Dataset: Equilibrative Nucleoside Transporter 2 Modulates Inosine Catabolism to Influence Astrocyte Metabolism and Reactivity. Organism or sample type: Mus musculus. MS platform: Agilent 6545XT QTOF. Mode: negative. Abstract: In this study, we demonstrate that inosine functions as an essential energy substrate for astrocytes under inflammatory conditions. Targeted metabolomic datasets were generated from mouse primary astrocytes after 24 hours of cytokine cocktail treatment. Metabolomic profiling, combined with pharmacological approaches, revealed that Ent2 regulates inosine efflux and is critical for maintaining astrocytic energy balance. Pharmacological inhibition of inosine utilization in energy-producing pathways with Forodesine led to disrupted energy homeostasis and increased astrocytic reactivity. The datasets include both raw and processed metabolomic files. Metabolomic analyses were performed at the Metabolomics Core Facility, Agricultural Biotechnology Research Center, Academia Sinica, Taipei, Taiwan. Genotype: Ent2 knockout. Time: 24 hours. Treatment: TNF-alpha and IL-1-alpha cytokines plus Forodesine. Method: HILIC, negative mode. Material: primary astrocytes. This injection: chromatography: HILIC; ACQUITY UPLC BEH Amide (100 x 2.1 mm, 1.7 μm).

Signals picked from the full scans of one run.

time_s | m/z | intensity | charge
8 | 98.9 | 2.1e4 | -
8 | 100.9 | 5.8e3 | -
8 | 83.0 | 1.1e3 | -
8 | 85.0 | 4.9e2 | -
31 | 117.0 | 3.8e2 | -
32 | 119.0 | 1.3e3 | -
48 | 695.3 | 7.5e2 | -
49 | 165.0 | 8.9e2 | -
49 | 293.2 | 7.7e2 | -
49 | 389.3 | 8.1e4 | 1
49 | 59.0 | 4.1e4 | -
49 | 417.3 | 5.1e3 | 1
49 | 220.9 | 4.4e3 | -
49 | 222.9 | 2.5e3 | -
49 | 374.2 | 1.2e3 | -
49 | 434.3 | 8.0e2 | -
49 | 91.0 | 7.2e2 | -
50 | 265.1 | 1.3e3 | -
50 | 102.0 | 4.6e2 | -
51 | 473.2 | 5.4e2 | -
52 | 198.9 | 1.8e3 | -
53 | 215.9 | 3.7e3 | -
53 | 451.9 | 1.0e3 | -
53 | 453.9 | 4.2e2 | -
53 | 219.9 | 3.9e2 | -
53 | 217.9 | 2.7e3 | -
53 | 449.9 | 7.2e2 | -
54 | 283.3 | 1.1e3 | -
54 | 255.2 | 5.1e3 | -
57 | 217.0 | 6.4e2 | -
57 | 173.0 | 5.1e2 | -
58 | 201.0 | 8.7e2 | -
58 | 157.0 | 6.7e2 | -
62 | 336.8 | 5.2e2 | -
63 | 338.8 | 5.1e2 | -
64 | 69.0 | 3.9e2 | -
65 | 322.8 | 1.2e3 | -
66 | 320.8 | 1.2e3 | -
66 | 324.8 | 4.7e2 | -
71 | 200.9 | 5.4e2 | -
72 | 215.9 | 1.6e3 | -
72 | 217.9 | 1.0e3 | -
72 | 222.9 | 8.0e3 | -
72 | 198.9 | 9.1e2 | -
73 | 220.9 | 1.4e4 | -
73 | 224.9 | 1.2e3 | -
73 | 236.9 | 3.1e3 | -
73 | 103.0 | 2.5e3 | -
73 | 238.9 | 2.0e3 | -
74 | 98.9 | 2.5e6 | 1
74 | 83.0 | 1.5e5 | -
74 | 67.0 | 7.0e3 | -
74 | 69.0 | 2.4e3 | -
74 | 85.0 | 3.8e4 | -
74 | 77.0 | 2.4e3 | -
75 | 240.9 | 5.0e2 | -
75 | 114.0 | 2.9e3 | -
75 | 249.0 | 2.2e3 | -
75 | 239.0 | 1.1e3 | -
76 | 62.0 | 5.3e3 | -
76 | 255.2 | 1.9e3 | -
76 | 59.0 | 1.7e3 | -
76 | 183.9 | 6.6e2 | -
76 | 95.0 | 6.3e2 | -
76 | 170.0 | 5.0e2 | -
76 | 141.0 | 1.7e3 | -
76 | 201.0 | 1.0e3 | -
76 | 342.0 | 9.3e2 | -
76 | 283.3 | 8.1e2 | -
76 | 204.9 | 5.5e2 | -
76 | 227.2 | 5.1e2 | -
76 | 217.0 | 4.3e2 | -
76 | 175.0 | 3.9e2 | -
77 | 229.0 | 2.3e3 | -
77 | 344.0 | 1.9e3 | -
77 | 199.2 | 1.7e3 | -
77 | 146.0 | 9.7e2 | -
77 | 75.0 | 3.4e4 | 1
77 | 143.1 | 2.7e4 | -
78 | 500.3 | 6.2e3 | 1
78 | 83.0 | 2.3e3 | -
78 | 134.0 | 8.2e2 | -
78 | 478.3 | 6.6e2 | -
78 | 316.9 | 2.8e3 | -
78 | 318.9 | 1.6e3 | -
83 | 220.9 | 1.3e3 | -
83 | 77.0 | 6.3e2 | -
88 | 229.0 | 6.1e2 | -
89 | 80.9 | 1.5e3 | -
89 | 78.9 | 1.3e3 | -
90 | 119.0 | 6.9e2 | -
90 | 261.0 | 3.8e2 | -
90 | 344.0 | 1.0e3 | -
90 | 208.0 | 5.5e2 | -
91 | 239.0 | 2.6e4 | 1
91 | 124.0 | 4.2e3 | -
91 | 80.0 | 9.9e2 | -
91 | 148.0 | 4.6e2 | -
92 | 130.0 | 1.3e3 | -
98 | 201.0 | 4.3e2 | -
99 | 269.0 | 6.8e2 | -
101 | 141.0 | 1.4e3 | -
103 | 134.0 | 2.5e3 | -
107 | 121.0 | 1.5e3 | -
108 | 112.1 | 6.0e2 | -
108 | 165.0 | 4.7e2 | -
109 | 135.0 | 1.3e3 | -
111 | 198.0 | 3.5e3 | -
111 | 94.9 | 1.1e3 | -
111 | 134.9 | 3.8e2 | -
112 | 258.9 | 3.7e3 | -
112 | 92.9 | 2.2e3 | -
112 | 166.0 | 1.9e3 | -
112 | 135.0 | 1.8e3 | -
112 | 233.1 | 1.6e3 | -
112 | 237.0 | 1.4e3 | -
112 | 189.0 | 9.6e2 | -
112 | 88.0 | 6.1e2 | -
112 | 146.0 | 5.8e2 | -
112 | 131.0 | 5.3e2 | -
112 | 200.0 | 1.5e3 | -
112 | 257.9 | 7.7e2 | -
112 | 181.0 | 5.0e2 | -
113 | 97.0 | 1.7e3 | -
113 | 199.0 | 1.6e3 | -
119 | 88.0 | 4.0e2 | -
125 | 199.0 | 8.3e2 | -
126 | 258.9 | 3.7e3 | 1
126 | 146.0 | 9.6e2 | -
126 | 97.0 | 6.8e2 | -
126 | 217.1 | 4.0e2 | -
126 | 257.9 | 6.8e2 | -
126 | 203.0 | 5.7e2 | -
126 | 130.9 | 4.6e2 | -
127 | 83.0 | 1.2e4 | -
127 | 67.0 | 6.4e2 | -
127 | 232.9 | 5.7e2 | -
127 | 98.9 | 1.7e5 | 1
127 | 92.9 | 1.5e3 | -
127 | 649.4 | 6.4e2 | -
128 | 85.0 | 3.2e3 | -
128 | 175.1 | 8.5e2 | -
128 | 94.9 | 9.8e2 | -
129 | 157.0 | 2.0e3 | -
129 | 223.0 | 4.6e2 | -
129 | 118.0 | 9.0e2 | -
129 | 673.4 | 6.9e2 | -
129 | 613.4 | 4.4e2 | -
130 | 219.0 | 7.6e2 | -
131 | 162.8 | 3.9e2 | -
131 | 164.1 | 5.8e2 | -
132 | 267.1 | 2.8e3 | -
133 | 268.1 | 3.9e2 | -
134 | 187.0 | 5.1e2 | -
134 | 89.0 | 1.0e3 | -
135 | 135.0 | 4.8e2 | -
137 | 355.1 | 7.8e2 | -
140 | 159.1 | 1.9e3 | -
141 | 260.1 | 5.3e3 | 1
141 | 216.1 | 2.5e3 | -
142 | 329.1 | 6.5e2 | -
143 | 218.1 | 1.8e3 | -
143 | 167.0 | 8.1e2 | -
143 | 124.0 | 5.4e2 | -
143 | 173.0 | 5.3e2 | -
143 | 154.9 | 4.5e2 | -
144 | 130.1 | 1.4e3 | -
145 | 141.0 | 4.1e2 | -
146 | 59.0 | 3.9e2 | -
146 | 72.0 | 1.1e3 | -
147 | 127.0 | 4.5e2 | -
148 | 249.1 | 4.4e2 | -
149 | 214.0 | 6.0e4 | 1
149 | 134.1 | 6.5e2 | -
149 | 306.0 | 4.8e2 | -
149 | 199.0 | 4.7e2 | -
149 | 197.0 | 1.4e3 | -
149 | 117.0 | 1.0e3 | -
149 | 89.0 | 4.5e2 | -
149 | 140.0 | 4.5e2 | -
151 | 65.0 | 1.3e3 | -
152 | 328.0 | 3.1e3 | 1
152 | 151.0 | 1.6e3 | -
152 | 212.0 | 1.1e3 | -
153 | 126.0 | 1.0e3 | -
153 | 107.0 | 3.8e2 | -
153 | 237.1 | 4.3e3 | -
153 | 82.0 | 8.7e2 | -
153 | 144.0 | 7.7e2 | -
153 | 74.0 | 5.5e2 | -
154 | 128.0 | 9.8e3 | 1
154 | 146.0 | 1.0e3 | -
154 | 84.0 | 4.1e2 | -
157 | 173.0 | 3.8e2 | -
158 | 77.0 | 1.5e3 | -
160 | 165.0 | 1.4e3 | -
161 | 232.0 | 4.6e2 | -
161 | 121.0 | 4.3e3 | -
162 | 126.0 | 1.3e3 | -
163 | 124.0 | 4.3e4 | -
